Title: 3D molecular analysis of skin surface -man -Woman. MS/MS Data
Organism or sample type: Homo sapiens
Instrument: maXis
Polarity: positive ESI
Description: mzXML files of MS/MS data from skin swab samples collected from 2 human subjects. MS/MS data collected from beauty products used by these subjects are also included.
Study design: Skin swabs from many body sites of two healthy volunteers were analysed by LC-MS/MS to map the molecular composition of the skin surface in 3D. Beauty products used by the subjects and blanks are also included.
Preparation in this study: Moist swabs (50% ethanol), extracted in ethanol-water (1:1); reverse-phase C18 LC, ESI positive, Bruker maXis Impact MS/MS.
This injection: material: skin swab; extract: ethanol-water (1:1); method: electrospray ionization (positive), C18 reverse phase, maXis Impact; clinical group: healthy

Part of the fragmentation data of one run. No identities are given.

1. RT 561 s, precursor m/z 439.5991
MZ                    relative abundance
135.0259              0.40
203.7572              0.31
237.0336              0.08
251.2068              0.40
254.1549              0.47
255.1012              0.14
255.8391              0.39
315.1654              0.31
354.0732              0.31
369.2936              0.21
381.3678              0.38
399.3024              0.25
437.2561              0.30
437.3153              1.00
437.4351              0.39

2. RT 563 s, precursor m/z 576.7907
MZ                    relative abundance
159.1134              0.68
216.0313              0.88
247.0043              0.73
270.9693              0.80
272.2187              0.70
337.3525              0.68
338.9588              1.00
343.0300              0.64
373.0728              0.71
373.9534              0.86
452.0768              0.66
470.2533              0.71
540.3170              0.64
545.3837              0.81
567.9077              0.64
573.3988              0.71
573.5120              0.85
574.9138              0.76

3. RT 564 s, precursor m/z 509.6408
MZ                    relative abundance
133.0831              0.35
151.0291              0.45
161.1303              0.43
213.2185              0.43
214.2308              0.43
233.0475              0.43
239.0084              0.45
264.2740              0.44
266.7023              0.53
270.9729              0.35
289.1214              0.34
315.0058              0.41
350.2692              0.38
357.0119              0.35
399.1284              0.34
422.2314              0.41
439.1405              0.37
507.3264              1.00

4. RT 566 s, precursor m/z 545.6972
MZ                    relative abundance
129.9797              0.58
165.0180              0.70
172.0098              0.62
184.8858              0.53
210.1154              0.74
235.0477              0.53
238.2709              0.57
241.8192              0.51
261.1426              0.56
270.9736              1.00
271.9730              0.73
275.1522              0.52
293.2095              0.49
339.0071              0.60
347.1854              0.48
351.2086              0.53
478.3925              0.48
543.3922              0.94

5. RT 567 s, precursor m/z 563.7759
MZ                    relative abundance
113.1309              0.30
117.0930              0.29
188.9802              0.30
193.1442              0.28
197.2265              0.27
226.9483              0.49
255.2667              1.00
270.9635              0.25
279.1573              0.32
291.2151              0.30
294.9277              0.41
313.3088              0.49
314.3201              0.37
315.3398              0.26
359.0323              0.27
362.9218              0.39
371.3501              0.26
561.4070              0.67

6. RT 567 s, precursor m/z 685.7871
MZ                    relative abundance
135.0022              0.27
161.1608              0.27
223.9884              0.25
243.1145              0.30
260.9853              0.27
271.0093              0.29
330.9663              0.27
341.3009              0.27
347.1634              0.25
446.8849              0.31
481.8940              0.24
597.3242              0.36
601.3234              0.24
648.9405              0.37
683.1381              0.30
683.2525              0.26
683.4346              1.00
683.4970              0.39

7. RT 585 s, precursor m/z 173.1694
MZ                    relative abundance
129.9496              0.79
140.0202              0.12
144.0825              0.63
155.0530              0.64
156.8097              1.00
159.0878              0.59
170.2156              0.59

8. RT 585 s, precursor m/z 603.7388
MZ                    relative abundance
222.7798              0.25
234.9428              0.24
245.0373              0.25
316.9017              0.26
317.1706              0.98
318.1733              0.21
319.1727              0.25
338.9687              0.24
343.2021              0.26
398.0303              0.24
424.9735              0.25
438.2802              0.21
469.9196              0.25
561.2490              0.21
562.3384              0.23
585.9231              0.25
600.7297              0.24
601.4426              1.00

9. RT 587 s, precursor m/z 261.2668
MZ                    relative abundance
229.0753              0.66
238.8875              0.85
259.0842              1.00
259.1228              0.81

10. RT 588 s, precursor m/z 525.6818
MZ                    relative abundance
142.9360              0.74
209.0831              0.53
218.9092              0.61
270.9784              0.77
272.9472              0.50
295.2560              0.58
315.1262              0.52
320.3898              1.00
336.2488              0.71
375.2386              0.56
390.0480              0.48
431.6944              0.60
451.3735              0.89
499.9354              0.48
505.3197              0.74
509.3983              0.50
522.3869              0.52
523.2377              0.69

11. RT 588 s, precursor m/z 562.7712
MZ                    relative abundance
135.0015              0.32
226.9571              0.32
270.9763              0.33
275.1509              0.33
314.9992              0.39
331.9680              0.31
350.2492              0.52
359.0097              0.34
362.9300              0.36
387.6506              0.43
405.8492              0.33
430.9069              0.60
435.9174              0.30
472.8835              0.30
529.8099              0.39
559.3761              1.00
560.3869              0.48
560.4357              0.50

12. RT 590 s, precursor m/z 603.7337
MZ                    relative abundance
129.9844              0.81
265.9636              0.80
270.9727              0.85
277.1408              0.83
302.9948              0.74
317.1707              0.72
320.1896              0.93
329.9871              0.81
343.2310              0.89
354.0084              0.83
464.9110              0.78
471.2223              0.74
535.9570              0.74
556.9410              0.72
600.3531              1.00
601.5629              0.78
601.7386              0.87
601.9875              0.72

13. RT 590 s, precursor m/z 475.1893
MZ                    relative abundance
76.0686               0.21
200.9716              0.05
203.8450              0.03
226.9476              0.20
233.9339              0.32
261.0990              0.17
269.2609              0.24
269.8653              0.20
270.9786              1.00
272.0335              0.24
272.9861              0.28
297.0702              0.19
315.7227              0.09
349.0950              0.19
407.9515              0.19
458.0977              0.19
473.2026              0.14
473.3364              0.21

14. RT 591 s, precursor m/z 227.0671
MZ                    relative abundance
90.9755               0.13
111.0797              0.16
143.9552              0.11
155.2035              0.14
158.1023              0.22
158.9623              1.00
160.9472              0.22
167.1400              0.13
171.0856              0.15
184.2084              0.13
186.1091              0.16
197.1142              0.08
198.1127              0.14
202.0247              0.17
206.0350              0.12
212.8915              0.17

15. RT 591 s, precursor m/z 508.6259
MZ                    relative abundance
111.0800              0.45
142.9383              1.00
143.9434              0.41
236.2306              0.85
264.2653              0.46
265.2560              0.42
301.3512              0.35
315.0047              0.41
341.0660              0.56
376.1819              0.40
414.9775              0.39
442.9399              0.31
444.1087              0.40
492.4771              0.53
497.1342              0.42
506.3336              0.40
506.5125              0.32
507.1217              0.42

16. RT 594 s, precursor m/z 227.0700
MZ                    relative abundance
80.0269               0.33
158.1102              0.26
158.9615              1.00
158.9821              0.31
161.9741              0.27
180.0707              0.23
181.0868              0.29
186.9819              0.26
198.0992              0.22

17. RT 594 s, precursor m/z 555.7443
MZ                    relative abundance
142.9377              0.98
186.1204              0.67
243.9387              0.47
271.1417              0.47
310.0211              0.53
336.9248              0.51
354.0123              0.58
355.0351              0.52
395.0263              0.41
485.2860              0.43
511.2925              0.51
512.2867              1.00
513.2822              0.42
532.3058              0.50
552.3400              0.47
552.3814              0.68
553.4303              0.49
553.9271              0.59

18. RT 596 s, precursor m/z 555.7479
MZ                    relative abundance
108.9350              0.49
197.1734              0.50
216.9211              0.51
226.9448              0.42
265.9654              0.41
270.9760              0.50
294.9514              0.51
310.0043              0.41
315.0127              0.59
332.1343              0.40
353.0659              0.48
469.2034              0.50
471.1709              0.49
516.2421              0.52
552.3519              0.74
552.4166              0.47
553.4407              0.64
553.9307              1.00

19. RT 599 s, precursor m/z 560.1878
MZ                    relative abundance
135.0023              1.00
150.9778              0.55
159.9983              0.52
288.2053              0.48
314.9962              0.52
375.0938              0.47
383.9901              0.55
416.8397              0.52
420.8850              0.49
430.9193              0.49
491.9348              0.97
524.9025              0.63
556.4536              0.48
556.8480              0.67
557.3962              0.51
557.4565              0.53
558.4722              0.70
560.1867              0.65

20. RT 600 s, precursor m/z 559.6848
MZ                    relative abundance
135.0033              0.55
176.0626              0.43
242.8538              0.46
270.9769              1.00
325.3035              0.52
355.1873              0.48
406.9662              0.43
423.9302              0.46
427.0104              0.46
430.9112              0.44
474.7827              0.46
475.1946              0.44
495.2372              0.44
514.3525              0.44
556.4605              0.58
556.9078              0.59
557.3177              0.51
557.8863              0.51

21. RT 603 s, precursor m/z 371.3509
MZ                    relative abundance
118.1092              0.32
133.0832              0.26
222.0539              0.14
222.1310              0.14
226.9432              0.20
243.2012              0.21
260.2399              0.17
292.1780              0.27
325.3272              0.38
326.8882              0.08
338.1760              0.24
355.0599              0.26
355.0862              0.10
369.1292              0.28
369.2477              0.23
369.2860              0.06
369.3825              1.00
369.4305              0.25

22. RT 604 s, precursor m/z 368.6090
MZ                    relative abundance
127.0474              0.73
143.0818              0.54
165.0666              0.44
199.1774              0.33
221.2244              0.22
255.2025              0.36
287.2773              0.22
287.6990              0.47
319.9676              0.47
324.3217              1.00
325.3277              0.51
326.3416              0.49
345.1936              0.28
361.2393              0.58
363.8079              0.52
366.1343              0.42
366.3018              0.42
366.4161              0.43

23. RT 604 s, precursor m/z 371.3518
MZ                    relative abundance
134.9952              0.28
138.9633              0.19
164.9771              0.03
175.9491              0.22
283.2578              0.20
301.2122              0.17
324.3210              0.18
324.8981              0.17
369.1903              0.12
369.3829              1.00
369.4274              0.19

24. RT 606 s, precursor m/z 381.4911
MZ                    relative abundance
107.9658              0.63
139.0735              0.71
158.9730              0.75
174.9343              1.00
200.0262              0.54
245.2347              0.66
315.1840              0.52
334.0972              0.54
338.3367              0.18

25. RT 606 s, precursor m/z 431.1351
MZ                    relative abundance
97.0782               0.23
158.9657              0.12
177.1096              0.19
226.9530              1.00
267.1120              0.18
293.9594              0.21
294.9393              0.21
428.2674              0.13
429.3098              0.18
429.3758              0.11

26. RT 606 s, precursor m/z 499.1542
MZ                    relative abundance
90.9763               0.39
108.0092              0.38
158.9614              0.55
217.1033              0.21
226.9519              1.00
295.9825              0.30
348.0087              0.36
362.9250              0.49
364.6545              0.26
382.2997              0.22
411.7285              0.34
422.8778              0.26
430.9045              0.25
431.9153              0.24
438.8363              0.17
458.9400              0.31
497.2832              0.42
497.3824              0.25

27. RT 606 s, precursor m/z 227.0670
MZ                    relative abundance
77.9549               0.08
115.9653              0.51
123.1242              0.58
142.9866              0.56
143.9647              0.57
156.1235              0.55
158.9631              0.55
161.9701              0.64
182.0801              0.38
183.0883              1.00
184.9887              0.17
185.1078              0.61
196.1032              0.71
207.1351              0.56

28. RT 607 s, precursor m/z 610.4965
MZ                    relative abundance
149.0415              0.20
207.0292              0.31
223.0870              0.23
248.9915              0.22
266.9977              0.43
269.9956              0.21
281.0520              0.56
285.0121              0.34
299.0641              0.20
355.0693              1.00
356.0698              0.28
360.0796              0.22
404.9377              0.22
405.9314              0.21
451.3799              0.20
456.8625              0.23
474.9313              0.48
608.7165              0.42

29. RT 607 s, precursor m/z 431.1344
MZ                    relative abundance
158.9641              0.22
159.9606              0.15
160.1973              0.06
226.9508              1.00
275.1357              0.18
294.9361              0.15
328.2423              0.04
345.0310              0.08
364.3015              0.04
408.0428              0.10
429.3102              0.15

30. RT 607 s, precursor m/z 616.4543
MZ                    relative abundance
123.1111              0.86
209.0410              0.92
249.9280              0.68
281.0587              0.80
283.0604              0.76
289.8970              0.71
299.0579              0.80
357.0598              1.00
371.1544              0.75
478.3230              0.69
535.3089              0.78
545.4015              0.71
546.4220              0.93
547.1572              0.64
547.4505              0.76
580.9326              0.83
581.8970              0.88
594.0458              0.71

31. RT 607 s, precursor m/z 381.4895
MZ                    relative abundance
131.0755              0.94
243.9341              0.57
245.1110              0.88
313.1985              1.00
323.1432              0.63

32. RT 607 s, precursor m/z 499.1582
MZ                    relative abundance
200.9449              0.25
221.2390              0.29
226.9486              1.00
227.9605              0.20
292.9626              0.21
293.1074              0.09
294.9431              0.21
305.1412              0.19
362.9299              0.24
365.0919              0.17
435.3714              0.24
439.1994              0.17
459.1877              0.20
460.8136              0.22
467.2774              0.10
497.3829              0.20

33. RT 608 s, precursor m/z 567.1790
MZ                    relative abundance
160.0309              0.35
180.1812              0.46
226.9497              0.63
263.2366              0.47
294.9334              0.44
343.9854              0.37
362.9254              1.00
384.8833              0.37
387.8244              0.35
430.9156              0.36
435.1757              0.44
437.1704              0.44
447.2334              0.47
481.1334              0.66
481.2687              0.34
564.5370              0.45
564.9389              0.55
565.4451              0.42

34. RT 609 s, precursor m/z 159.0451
MZ                    relative abundance
91.0693               0.07
97.9211               0.34
104.0489              0.30
118.0659              0.15
128.0473              0.20
131.0753              0.27
145.0769              0.32
146.0842              1.00
146.1252              0.04
